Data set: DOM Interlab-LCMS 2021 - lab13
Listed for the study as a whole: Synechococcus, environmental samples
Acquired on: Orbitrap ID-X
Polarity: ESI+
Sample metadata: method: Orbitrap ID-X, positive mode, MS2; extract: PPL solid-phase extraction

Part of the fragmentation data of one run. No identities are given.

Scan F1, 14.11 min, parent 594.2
-----
* 86.4 | 3
* 109.2 | 3
* 137.2 | 4
* 173.5 | 14
* 173.5 | 22
* 173.7 | 4
* 179.3 | 4
* 209.6 | 3
* 229.4 | 5
* 239.9 | 3
* 245.3 | 4
* 275.2 | 4
* 281.6 | 4
* 282.6 | 10
* 291.5 | 4
* 299.6 | 5
* 309.6 | 27
* 310.6 | 100
* 311.6 | 21
* 315.8 | 3
* 321.3 | 3
* 327.7 | 28
* 328.7 | 8
* 337.7 | 3
* 338.7 | 11
* 339.7 | 4
* 355.7 | 5
* 593.9 | 5
* 594.0 | 5
* 594.2 | 40
-----

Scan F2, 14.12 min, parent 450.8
-----
* 69.1 | 17
* 81.2 | 17
* 83.2 | 14
* 95.2 | 16
* 97.2 | 16
* 109.2 | 13
* 121.2 | 11
* 133.2 | 11
* 147.3 | 11
* 173.5 | 17
* 245.5 | 63
* 263.5 | 100
* 264.5 | 16
* 295.6 | 66
* 337.6 | 10
* 369.6 | 12
* 401.7 | 57
* 401.7 | 4
* 402.7 | 13
* 450.8 | 10
-----

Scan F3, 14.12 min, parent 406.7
-----
* 64.6 | 2
* 65.0 | 3
* 68.7 | 3
* 68.9 | 3
* 69.1 | 4
* 70.5 | 3
* 72.1 | 2
* 83.8 | 3
* 95.2 | 5
* 99.0 | 3
* 99.7 | 3
* 109.2 | 3
* 133.2 | 5
* 137.5 | 3
* 148.5 | 3
* 173.5 | 4
* 173.5 | 13
* 173.8 | 3
* 195.3 | 8
* 248.0 | 3
* 257.3 | 4
* 297.9 | 3
* 305.1 | 3
* 360.7 | 37
* 361.7 | 6
* 375.7 | 7
* 406.7 | 3
* 406.7 | 100
-----

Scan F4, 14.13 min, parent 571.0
-----
* 87.1 | 4
* 89.1 | 88
* 90.2 | 5
* 109.2 | 4
* 121.0 | 1
* 130.2 | 9
* 133.2 | 76
* 134.2 | 4
* 135.3 | 2
* 149.3 | 2
* 160.9 | 2
* 173.5 | 13
* 177.3 | 22
* 234.0 | 2
* 283.5 | 4
* 309.5 | 4
* 327.5 | 5
* 342.3 | 2
* 371.6 | 100
* 372.6 | 24
* 392.2 | 2
* 554.0 | 6
* 555.0 | 3
* 566.2 | 2
* 571.0 | 29
-----

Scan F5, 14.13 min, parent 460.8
-----
* 69.1 | 14
* 81.2 | 10
* 95.2 | 12
* 97.2 | 11
* 111.2 | 31
* 121.2 | 10
* 125.2 | 13
* 125.2 | 24
* 143.2 | 27
* 157.2 | 59
* 173.5 | 23
* 175.3 | 100
* 185.3 | 10
* 203.3 | 40
* 271.5 | 11
* 319.6 | 14
* 322.9 | 3
* 361.7 | 7
* 367.7 | 5
* 379.7 | 7
* 383.7 | 4
* 384.7 | 3
* 393.7 | 12
* 429.7 | 6
* 460.8 | 7
-----

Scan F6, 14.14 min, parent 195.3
-----
* 70.7 | 5
* 76.0 | 6
* 88.9 | 5
* 89.1 | 100
* 93.9 | 5
* 133.2 | 23
* 134.0 | 4
* 154.3 | 6
* 173.5 | 11
* 189.3 | 5
* 195.3 | 5
* 195.3 | 12
-----

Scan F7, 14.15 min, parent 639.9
-----
* 95.2 | 6
* 109.2 | 9
* 121.2 | 6
* 133.2 | 6
* 173.3 | 5
* 173.5 | 40
* 234.2 | 5
* 277.5 | 5
* 283.5 | 83
* 311.4 | 6
* 408.6 | 5
* 421.7 | 7
* 422.7 | 14
* 423.7 | 6
* 466.7 | 25
* 467.7 | 7
* 492.7 | 6
* 503.7 | 9
* 504.7 | 29
* 505.8 | 11
* 507.8 | 7
* 508.8 | 20
* 509.8 | 14
* 535.8 | 7
* 536.8 | 57
* 537.8 | 14
* 538.8 | 22
* 552.8 | 26
* 553.8 | 100
* 554.8 | 19
* 562.8 | 22
* 580.8 | 48
* 581.8 | 25
* 596.9 | 18
* 622.9 | 47
* 623.9 | 8
-----

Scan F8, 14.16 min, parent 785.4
-----
* 88.2 | 3
* 89.1 | 8
* 96.6 | 4
* 98.4 | 4
* 104.0 | 3
* 110.7 | 4
* 116.0 | 4
* 116.0 | 4
* 117.9 | 4
* 119.3 | 4
* 119.4 | 4
* 130.8 | 5
* 133.0 | 5
* 133.2 | 9
* 151.2 | 6
* 152.8 | 6
* 153.0 | 6
* 155.4 | 5
* 173.5 | 11
* 173.5 | 67
* 193.2 | 5
* 196.6 | 6
* 309.6 | 100
* 310.6 | 30
* 391.7 | 6
* 400.0 | 7
* 445.9 | 7
* 538.0 | 7
* 600.3 | 6
* 768.3 | 9
* 785.4 | 8
-----

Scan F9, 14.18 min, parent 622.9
-----
* 407.6 | 1
* 420.6 | 2
* 421.7 | 2
* 422.7 | 1
* 459.7 | 4
* 472.7 | 1
* 475.7 | 5
* 476.7 | 3
* 477.7 | 2
* 485.7 | 3
* 486.7 | 2
* 499.7 | 3
* 502.7 | 1
* 503.7 | 10
* 504.7 | 2
* 508.8 | 1
* 513.7 | 3
* 515.8 | 2
* 517.7 | 2
* 517.8 | 2
* 521.7 | 1
* 529.8 | 2
* 531.8 | 2
* 535.8 | 16
* 536.8 | 2
* 536.8 | 3
* 545.8 | 100
* 559.8 | 1
* 562.8 | 4
* 563.8 | 14
* 564.8 | 9
* 573.8 | 32
* 577.9 | 3
* 591.8 | 6
* 605.9 | 66
* 622.9 | 14
-----

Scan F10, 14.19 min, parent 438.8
-----
* 71.2 | 2
* 85.2 | 1
* 89.1 | 47
* 90.2 | 2
* 130.2 | 4
* 133.2 | 46
* 134.2 | 2
* 151.2 | 4
* 173.5 | 6
* 177.3 | 8
* 183.4 | 1
* 195.3 | 5
* 239.4 | 100
* 240.4 | 9
* 421.8 | 6
* 422.8 | 1
-----

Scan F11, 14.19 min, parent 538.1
-----
* 95.2 | 1
* 173.5 | 3
* 264.5 | 6
* 281.6 | 31
* 282.6 | 100
* 283.6 | 21
* 299.6 | 31
* 300.6 | 9
* 521.0 | 2
* 537.9 | 2
* 538.1 | 31
-----

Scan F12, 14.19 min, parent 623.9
-----
* 173.5 | 5
* 423.7 | 1
* 459.7 | 1
* 460.7 | 5
* 473.7 | 1
* 474.7 | 1
* 476.7 | 2
* 477.7 | 2
* 477.7 | 1
* 478.7 | 1
* 486.7 | 4
* 487.7 | 2
* 500.7 | 2
* 504.7 | 4
* 505.8 | 2
* 509.8 | 1
* 514.7 | 2
* 515.7 | 1
* 518.8 | 2
* 530.8 | 2
* 536.8 | 5
* 537.8 | 2
* 545.8 | 9
* 546.8 | 100
* 547.8 | 22
* 563.8 | 1
* 564.8 | 3
* 565.8 | 6
* 573.8 | 1
* 574.8 | 32
* 575.8 | 6
* 578.9 | 1
* 592.9 | 5
* 606.9 | 63
* 606.9 | 1
* 607.9 | 15
-----

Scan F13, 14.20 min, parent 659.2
-----
* 79.5 | 4
* 80.9 | 3
* 82.1 | 4
* 82.3 | 4
* 87.1 | 7
* 88.8 | 4
* 89.1 | 100
* 101.2 | 4
* 120.1 | 4
* 133.2 | 85
* 134.2 | 7
* 146.0 | 4
* 149.1 | 4
* 170.0 | 4
* 173.5 | 29
* 173.5 | 13
* 177.3 | 33
* 186.1 | 4
* 195.5 | 4
* 235.4 | 4
* 304.3 | 4
* 371.6 | 7
* 459.7 | 83
* 460.7 | 19
* 533.8 | 5
* 659.2 | 50
-----

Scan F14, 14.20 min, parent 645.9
-----
* 81.2 | 1
* 89.1 | 6
* 90.2 | 1
* 95.2 | 1
* 99.1 | 2
* 119.2 | 1
* 133.2 | 5
* 134.2 | 1
* 144.0 | 1
* 146.8 | 1
* 161.3 | 1
* 173.5 | 1
* 173.5 | 1
* 459.7 | 2
* 460.7 | 3
* 465.8 | 1
* 483.7 | 1
* 521.7 | 1
* 537.8 | 4
* 538.8 | 2
* 569.8 | 2
* 585.8 | 11
* 586.8 | 7
* 587.8 | 3
* 588.8 | 1
* 595.8 | 3
* 601.9 | 2
* 602.6 | 1
* 605.9 | 1
* 613.9 | 13
* 614.9 | 5
* 627.9 | 6
* 645.8 | 2
* 645.9 | 100
* 646.1 | 3
* 646.1 | 2
-----

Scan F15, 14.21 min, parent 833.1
-----
* 91.1 | 8
* 139.6 | 8
* 146.9 | 8
* 149.2 | 17
* 167.2 | 23
* 173.5 | 8
* 173.5 | 23
* 173.5 | 27
* 184.6 | 8
* 221.3 | 21
* 225.3 | 20
* 232.1 | 8
* 239.3 | 34
* 257.1 | 8
* 281.3 | 16
* 285.3 | 30
* 299.4 | 61
* 299.5 | 8
* 300.4 | 30
* 301.4 | 17
* 310.2 | 10
* 346.3 | 9
* 355.4 | 100
* 356.4 | 55
* 357.4 | 59
* 359.4 | 17
* 361.4 | 10
* 415.4 | 11
* 416.4 | 11
* 429.5 | 12
* 480.4 | 9
* 628.0 | 10
* 665.3 | 9
* 712.8 | 9
* 740.0 | 8
* 809.3 | 9
-----

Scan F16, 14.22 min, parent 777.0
-----
* 91.1 | 8
* 114.2 | 16
* 167.2 | 12
* 173.5 | 6
* 173.5 | 18
* 190.3 | 9
* 223.3 | 24
* 224.3 | 3
* 225.3 | 16
* 239.3 | 4
* 285.3 | 38
* 286.3 | 6
* 297.4 | 10
* 299.4 | 66
* 300.4 | 11
* 303.3 | 4
* 308.3 | 3
* 322.4 | 7
* 355.4 | 100
* 355.4 | 4
* 356.4 | 29
* 359.4 | 46
* 360.4 | 16
* 371.5 | 56
* 372.5 | 21
* 373.5 | 8
* 382.4 | 11
* 415.4 | 5
* 429.5 | 33
* 430.5 | 13
* 445.6 | 14
* 446.6 | 8
* 503.6 | 9
* 504.6 | 5
* 591.9 | 3
* 777.3 | 4
-----

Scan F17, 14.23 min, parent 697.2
-----
* 83.2 | 3
* 89.1 | 7
* 94.0 | 3
* 95.2 | 4
* 111.2 | 3
* 129.2 | 3
* 133.2 | 7
* 137.2 | 3
* 141.6 | 3
* 148.0 | 3
* 165.3 | 4
* 173.5 | 31
* 173.7 | 4
* 177.3 | 4
* 233.4 | 3
* 262.8 | 3
* 309.6 | 100
* 310.6 | 19
* 311.6 | 9
* 361.7 | 3
* 403.9 | 3
* 415.4 | 3
* 485.6 | 3
* 680.2 | 5
* 697.2 | 7
-----

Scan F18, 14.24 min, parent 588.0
-----
* 89.1 | 8
* 95.2 | 6
* 107.2 | 6
* 109.2 | 7
* 114.9 | 5
* 123.2 | 6
* 133.2 | 8
* 143.2 | 6
* 155.2 | 11
* 161.3 | 6
* 173.5 | 12
* 173.5 | 36
* 211.3 | 7
* 223.4 | 6
* 277.0 | 5
* 278.5 | 6
* 283.5 | 10
* 309.5 | 8
* 425.7 | 8
* 529.7 | 5
* 588.0 | 11
* 588.1 | 100
-----

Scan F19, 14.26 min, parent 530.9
-----
* 81.1 | 15
* 109.2 | 16
* 123.2 | 11
* 155.2 | 83
* 173.5 | 16
* 179.3 | 35
* 197.3 | 15
* 211.3 | 100
* 212.3 | 16
* 217.4 | 25
* 229.4 | 25
* 235.4 | 24
* 253.5 | 17
* 267.5 | 15
* 271.5 | 52
* 277.5 | 24
* 285.5 | 39
* 309.5 | 26
* 481.8 | 6
-----

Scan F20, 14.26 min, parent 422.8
-----
* 67.1 | 4
* 69.1 | 16
* 71.2 | 81
* 83.2 | 13
* 85.2 | 73
* 87.2 | 22
* 89.1 | 30
* 97.2 | 15
* 103.2 | 47
* 111.2 | 13
* 117.9 | 3
* 133.2 | 18
* 173.5 | 13
* 173.5 | 20
* 195.3 | 64
* 271.5 | 74
* 272.5 | 18
* 326.3 | 4
* 329.6 | 31
* 336.2 | 3
* 363.4 | 4
* 363.7 | 4
* 373.7 | 6
* 405.7 | 7
* 405.8 | 100
* 406.8 | 21
-----

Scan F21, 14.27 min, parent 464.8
-----
* 81.2 | 3
* 89.1 | 3
* 95.2 | 2
* 107.2 | 3
* 109.2 | 3
* 142.9 | 2
* 150.2 | 2
* 162.3 | 5
* 165.3 | 3
* 173.5 | 10
* 175.3 | 3
* 179.3 | 2
* 263.5 | 3
* 289.5 | 4
* 339.4 | 2
* 344.6 | 3
* 344.6 | 100
* 345.6 | 24
* 372.7 | 27
* 373.7 | 6
* 385.7 | 2
* 404.7 | 62
* 405.7 | 15
* 415.7 | 3
* 432.7 | 11
* 433.8 | 3
* 450.4 | 2
* 464.8 | 3
* 464.8 | 26
-----

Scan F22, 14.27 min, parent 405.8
-----
* 68.0 | 6
* 69.1 | 32
* 71.2 | 100
* 85.2 | 64
* 87.2 | 29
* 89.1 | 11
* 97.2 | 22
* 99.1 | 8
* 103.2 | 46
* 111.2 | 17
* 123.2 | 9
* 132.1 | 6
* 169.9 | 7
* 173.5 | 19
* 173.5 | 13
* 182.1 | 7
* 195.3 | 17
* 213.4 | 10
* 259.2 | 7
* 271.5 | 54
* 272.5 | 10
* 311.0 | 7
* 329.6 | 13
* 346.7 | 8
* 360.7 | 17
* 397.9 | 7
* 405.8 | 8
-----

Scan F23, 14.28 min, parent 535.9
-----
* 73.4 | 3
* 78.7 | 3
* 89.1 | 3
* 89.3 | 3
* 95.2 | 4
* 109.2 | 3
* 112.6 | 3
* 117.2 | 3
* 173.5 | 11
* 173.5 | 5
* 180.4 | 3
* 269.2 | 3
* 280.5 | 7
* 405.2 | 3
* 472.3 | 8
* 484.6 | 3
* 500.6 | 3
* 535.8 | 14
* 535.9 | 100
* 535.9 | 8
* 536.0 | 4
-----

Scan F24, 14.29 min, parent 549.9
-----
* 76.0 | 2
* 81.2 | 5
* 95.2 | 3
* 105.5 | 2
* 109.2 | 2
* 123.2 | 3
* 142.2 | 2
* 151.3 | 2
* 169.5 | 2
* 173.3 | 9
* 173.5 | 23
* 175.2 | 3
* 204.6 | 2
* 250.6 | 3
* 263.5 | 3
* 337.4 | 2
* 340.3 | 2
* 351.4 | 2
* 501.8 | 10
* 509.8 | 3
* 549.9 | 100
* 550.0 | 7
-----

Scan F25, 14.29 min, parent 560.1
-----
* 81.2 | 3
* 89.1 | 2
* 94.9 | 2
* 101.9 | 2
* 109.2 | 3
* 155.3 | 2
* 160.9 | 2
* 163.3 | 2
* 173.5 | 4
* 173.5 | 13
* 173.6 | 2
* 173.6 | 2
* 173.6 | 2
* 195.3 | 3
* 216.8 | 2
* 227.4 | 7
* 235.4 | 2
* 255.5 | 3
* 269.5 | 6
* 277.5 | 2
* 322.8 | 2
* 411.4 | 2
* 519.8 | 2
* 559.9 | 6
* 560.1 | 100
-----

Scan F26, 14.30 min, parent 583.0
-----
* 83.2 | 2
* 89.1 | 6
* 90.1 | 4
* 95.2 | 2
* 107.2 | 2
* 117.9 | 1
* 133.2 | 4
* 140.1 | 2
* 173.5 | 19
* 190.2 | 2
* 207.7 | 2
* 281.6 | 4
* 282.6 | 11
* 282.6 | 2
* 283.5 | 100
* 284.5 | 22
* 291.5 | 2
* 299.6 | 6
* 304.7 | 2
* 314.3 | 2
* 315.2 | 2
* 322.9 | 2
* 340.6 | 4
* 537.1 | 3
* 538.1 | 6
* 539.1 | 2
* 543.8 | 2
* 566.0 | 8
* 582.9 | 3
* 583.0 | 4
-----

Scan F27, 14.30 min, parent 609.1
-----
* 89.1 | 7
* 95.2 | 6
* 109.2 | 4
* 111.2 | 5
* 123.2 | 4
* 133.2 | 5
* 173.5 | 31
* 179.3 | 3
* 194.8 | 3
* 201.4 | 3
* 207.6 | 3
* 280.5 | 7
* 309.6 | 4
* 309.6 | 100
* 310.6 | 20
* 310.6 | 5
* 311.4 | 4
* 327.7 | 4
* 360.3 | 3
* 390.7 | 3
* 396.2 | 3
* 485.9 | 3
* 564.1 | 14
* 592.0 | 6
* 609.1 | 6
* 609.2 | 4
-----

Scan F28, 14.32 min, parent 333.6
-----
* 61.7 | 3
* 65.7 | 4
* 89.1 | 11
* 91.1 | 4
* 114.2 | 3
* 151.2 | 8
* 157.3 | 3
* 165.2 | 7
* 173.5 | 18
* 173.5 | 8
* 213.9 | 3
* 287.2 | 4
* 289.1 | 3
* 315.6 | 14
* 333.6 | 100
-----

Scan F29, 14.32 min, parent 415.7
-----
* 69.0 | 2
* 69.1 | 5
* 81.2 | 6
* 95.2 | 5
* 107.2 | 11
* 121.9 | 2
* 133.2 | 19
* 146.2 | 2
* 147.2 | 23
* 163.3 | 6
* 173.5 | 8
* 198.4 | 5
* 210.4 | 100
* 219.4 | 20
* 245.5 | 4
* 269.5 | 8
* 274.8 | 2
* 287.5 | 97
* 304.5 | 90
* 334.0 | 2
* 360.6 | 39
* 415.7 | 3
* 415.7 | 15
-----

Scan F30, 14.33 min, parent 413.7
-----
* 69.9 | 2
* 76.2 | 2
* 89.2 | 2
* 89.3 | 2
* 149.0 | 2
* 152.7 | 3
* 173.5 | 12
* 188.0 | 3
* 213.2 | 2
* 214.3 | 2
* 245.8 | 2
* 308.6 | 9
* 316.3 | 3
* 331.6 | 5
* 335.1 | 2
* 413.7 | 11
* 413.7 | 100
-----

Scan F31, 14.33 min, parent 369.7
-----
* 61.5 | 5
* 64.7 | 4
* 71.8 | 5
* 84.6 | 4
* 86.1 | 5
* 128.6 | 4
* 168.6 | 5
* 173.5 | 10
* 173.5 | 44
* 218.7 | 5
* 270.2 | 4
* 324.6 | 5
* 332.2 | 5
* 369.6 | 9
* 369.7 | 100
* 369.8 | 9
* 369.8 | 44
-----

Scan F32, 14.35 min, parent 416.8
-----
* 107.2 | 13
* 133.2 | 12
* 147.2 | 17
* 163.3 | 7
* 173.5 | 2
* 187.3 | 2
* 198.4 | 3
* 210.4 | 100
* 211.4 | 12
* 219.4 | 17
* 269.5 | 5
* 287.5 | 71
* 288.5 | 11
* 304.5 | 81
* 305.5 | 11
* 360.6 | 44
* 361.7 | 8
* 416.7 | 1
* 416.8 | 15
-----

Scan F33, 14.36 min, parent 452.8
-----
* 89.1 | 43
* 90.2 | 2
* 107.2 | 2
* 130.2 | 3
* 133.2 | 34
* 151.2 | 5
* 155.2 | 2
* 163.3 | 2
* 173.5 | 7
* 177.3 | 7
* 195.3 | 5
* 239.4 | 100
* 240.4 | 8
* 283.5 | 2
* 284.5 | 3
* 285.6 | 4
* 392.7 | 3
* 393.7 | 2
* 421.7 | 1
* 435.8 | 6
* 436.8 | 2
* 452.8 | 1
-----

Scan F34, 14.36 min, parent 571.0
-----
* 77.9 | 2
* 85.2 | 2
* 87.1 | 3
* 89.1 | 92
* 109.2 | 4
* 131.8 | 2
* 133.2 | 88
* 134.2 | 5
* 146.9 | 2
* 170.0 | 2
* 173.5 | 4
* 173.5 | 8
* 177.3 | 24
* 178.3 | 3
* 221.4 | 6
* 239.4 | 4
* 283.2 | 2
* 283.5 | 6
* 309.9 | 2
* 327.5 | 5
* 371.6 | 100
* 372.6 | 23
* 554.0 | 5
* 555.0 | 4
* 571.0 | 27
-----

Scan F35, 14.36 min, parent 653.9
-----
* 80.0 | 3
* 98.0 | 3
* 98.5 | 3
* 104.8 | 3
* 107.2 | 3
* 121.5 | 4
* 123.2 | 3
* 124.0 | 3
* 144.9 | 3
* 173.5 | 19
* 192.0 | 3
* 196.7 | 3
* 224.3 | 3
* 283.5 | 5
* 479.7 | 4
* 480.7 | 13
* 508.8 | 10
* 534.8 | 3
* 552.8 | 11
* 562.8 | 11
* 563.1 | 4
* 566.8 | 24
* 567.9 | 100
* 568.9 | 22
* 594.9 | 16
* 620.2 | 3
* 622.9 | 11
* 623.9 | 4
-----

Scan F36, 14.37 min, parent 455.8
-----
* 66.4 | 3
* 80.4 | 3
* 83.2 | 4
* 89.1 | 9
* 92.9 | 3
* 95.2 | 5
* 99.2 | 3
* 102.7 | 3
* 109.2 | 3
* 116.1 | 3
* 121.8 | 3
* 133.2 | 7
* 137.3 | 3
* 143.5 | 3
* 160.9 | 3
* 173.5 | 20
* 239.4 | 4
* 240.4 | 6
* 269.7 | 3
* 283.5 | 4
* 289.1 | 3
* 333.9 | 3
* 336.1 | 3
* 355.8 | 3
* 407.6 | 3
* 430.8 | 3
* 437.8 | 3
* 455.8 | 100
-----

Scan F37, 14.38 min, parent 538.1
-----
* 173.5 | 4
* 254.5 | 1
* 281.6 | 30
* 282.6 | 100
* 283.5 | 4
* 283.6 | 21
* 299.6 | 28
* 300.6 | 6
* 537.9 | 4
* 538.1 | 24
-----

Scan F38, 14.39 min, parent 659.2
-----
* 87.1 | 9
* 88.0 | 5
* 89.1 | 100
* 90.2 | 4
* 124.3 | 4
* 133.2 | 80
* 146.8 | 7
* 173.5 | 11
* 177.3 | 27
* 205.4 | 4
* 208.3 | 4
* 218.9 | 4
* 221.0 | 4
* 221.4 | 5
* 300.6 | 5
* 415.7 | 5
* 459.7 | 85
* 460.7 | 23
* 486.7 | 5
* 572.9 | 5
* 592.2 | 4
* 659.2 | 40
-----

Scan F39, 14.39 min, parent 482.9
-----
* 83.2 | 1
* 87.1 | 2
* 89.1 | 69
* 90.2 | 3
* 95.2 | 1
* 130.2 | 7
* 133.2 | 54
* 134.2 | 3
* 151.2 | 2
* 173.5 | 7
* 177.3 | 15
* 178.3 | 2
* 195.3 | 4
* 239.4 | 5
* 283.5 | 100
* 284.5 | 15
* 465.8 | 6
* 466.8 | 3
* 482.9 | 5
-----

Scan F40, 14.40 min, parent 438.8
-----
* 71.2 | 1
* 89.1 | 56
* 90.2 | 1
* 95.2 | 1
* 109.2 | 1
* 130.2 | 2
* 133.2 | 47
* 134.2 | 2
* 151.2 | 4
* 173.5 | 1
* 173.5 | 1
* 177.3 | 7
* 195.3 | 4
* 239.4 | 100
* 240.4 | 7
* 357.5 | 2
* 421.8 | 5
* 422.8 | 1
* 438.8 | 2
* 438.8 | 1
-----
